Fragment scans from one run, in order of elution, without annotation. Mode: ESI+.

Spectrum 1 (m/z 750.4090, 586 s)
strong (>30%): 709.3726 710.3797 711.3826 712.3802
medium (5-30%): 111.0375 257.2160 269.0999 275.0880 288.9408 372.1715 389.2888 389.8466 420.3414 430.9061 465.2079 488.1821 504.1234 523.2242 572.2435 612.8070 613.1500 645.0986 653.3137 680.1281 683.4219 684.0733 693.3335 694.3509 695.3362 709.4455 709.5371 712.5781 747.4849 747.5470 747.8427 748.4446

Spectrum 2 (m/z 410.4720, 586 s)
strong (>30%): 410.4699
medium (5-30%): 125.0569 165.0902 182.8944 204.0903 231.1989 235.0613 250.8118 269.1130 277.9873 282.3146 311.2547 313.9396 316.0130 318.1110 323.2325 327.2958 349.1932 366.3773 374.2325 390.8494 392.3381 393.3717 407.2086 408.3017
weak (<5%): 408.1926

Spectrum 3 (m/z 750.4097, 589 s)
strong (>30%): 709.3774 710.3815 711.3790 712.3842
medium (5-30%): 158.9670 209.1394 217.0737 226.9500 237.0424 266.1919 289.0319 302.2057 311.8093 317.0785 323.1319 336.9285 356.9412 367.2689 388.8565 430.8188 453.3216 455.2863 455.3481 509.1582 548.2657 564.7310 684.4266 693.3503 696.3575 701.5536 707.3485 710.4595 712.5030 713.3852 747.8497 747.9321

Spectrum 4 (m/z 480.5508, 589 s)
strong (>30%): 480.5483
medium (5-30%): 143.0197 239.2416 270.2991 423.1858
weak (<5%): 139.0372 163.1039 166.9981 228.2003 257.3179 259.9425 279.1962 336.2604 346.0237 377.2335 420.2267 445.7812 447.3836 447.7794 448.2002 462.4400 476.7195 478.2243

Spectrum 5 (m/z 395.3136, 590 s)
strong (>30%): 393.2089 395.3131
medium (5-30%): 177.1583 188.1013 261.8907 266.0880 327.1965 329.1921 329.2571 342.3645 376.1634 379.3005 393.2990

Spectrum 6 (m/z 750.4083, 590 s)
strong (>30%): 709.3733 710.3857 711.3741 712.3762
medium (5-30%): 184.8887 203.0593 226.9513 265.9582 272.9561 300.9856 335.1081 343.2194 395.0863 408.1203 430.9251 437.2708 455.1022 455.3512 456.3407 457.3439 471.2513 497.3268 512.7484 529.3666 536.8478 553.0245 631.4383 633.4537 637.2864 684.4423 691.4217 711.0800 712.4871 713.3813 733.5507 746.8466

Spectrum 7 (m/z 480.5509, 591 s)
strong (>30%): 480.5504
medium (5-30%): 135.0047 173.0789 267.1804 397.1467 441.3300 478.5036 478.7953
weak (<5%): 163.1423 233.0760 243.2793 254.2783 315.2070 316.9337 362.8393 387.1126 396.9087 410.8515 442.2841 442.3260 447.4601 464.3944 477.2766

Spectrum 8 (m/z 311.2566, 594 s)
strong (>30%): 311.2548
medium (5-30%): 158.9633 207.9897 223.0852 285.8534 288.1360 299.3237 309.1335 309.2408

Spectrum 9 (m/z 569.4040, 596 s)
strong (>30%): 569.4030
medium (5-30%): 294.9333 362.9245 430.9137
weak (<5%): 121.1090 145.0981 153.0903 158.9626 183.0478 204.0079 226.9507 227.9541 232.1228 271.0755 271.1967 271.2361 295.9726 299.8613 315.1894 330.0850 342.7958 358.7714 433.1566 444.2827 458.2216 499.3311 501.2988 505.6754 522.3205 527.9852 531.8245 534.3519 547.3069 548.4249 559.4092 567.3704

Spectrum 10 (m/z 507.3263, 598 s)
strong (>30%): 226.9729 254.2870 258.2748 282.3135 284.2963 286.3120 292.2245 381.0893 437.2345 467.3518 492.5471 493.5486 505.3047 507.3191
medium (5-30%): 127.0342 146.9304 198.2412 256.2619 257.2986 270.3121 283.3148 296.3352 306.8944 322.9565 324.3636 327.3528 346.7866 349.1552 373.7160 395.0742 405.7152 459.9906 468.3530 478.5200 504.3282 505.3445

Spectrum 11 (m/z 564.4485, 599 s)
strong (>30%): 171.1369 172.1392 227.1983 362.9247 564.4439
medium (5-30%): 105.0693 110.0602 158.9625 171.1959 183.0987 199.1699 226.9521 228.2034 287.1839 289.1469 294.9372 295.2365 298.3430 369.2256 411.0808 422.8337 425.2889 430.9160 431.9142 449.8538 465.4021 511.2216 515.2209 529.8134 537.3827 548.3324 548.4149 561.3148 561.4058 562.3970 562.5026

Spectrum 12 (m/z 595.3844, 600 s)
strong (>30%): 595.3790
medium (5-30%): 141.0226 155.1062 173.0812 182.8941 184.8908 220.9291 221.1333 226.9512 252.8707 317.2088 319.2191 332.1670 346.7867 379.2229 391.9316 425.2435 444.8822 455.0822 458.8603 492.5535 505.3212 510.9111 515.2209 525.2925 526.3008 527.2758 535.4324 555.3112 561.3590 562.3675 564.3621 592.0845 592.3412 593.3779 593.4754

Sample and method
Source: Cyanobacteria
Mass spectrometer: maXis
Preparation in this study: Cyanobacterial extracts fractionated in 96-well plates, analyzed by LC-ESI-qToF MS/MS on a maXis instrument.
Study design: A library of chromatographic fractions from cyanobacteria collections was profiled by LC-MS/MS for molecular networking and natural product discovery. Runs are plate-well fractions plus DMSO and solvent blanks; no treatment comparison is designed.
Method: LC-ESI-qToF MS/MS, maXis
Project: Cyanobacteria
MassIVE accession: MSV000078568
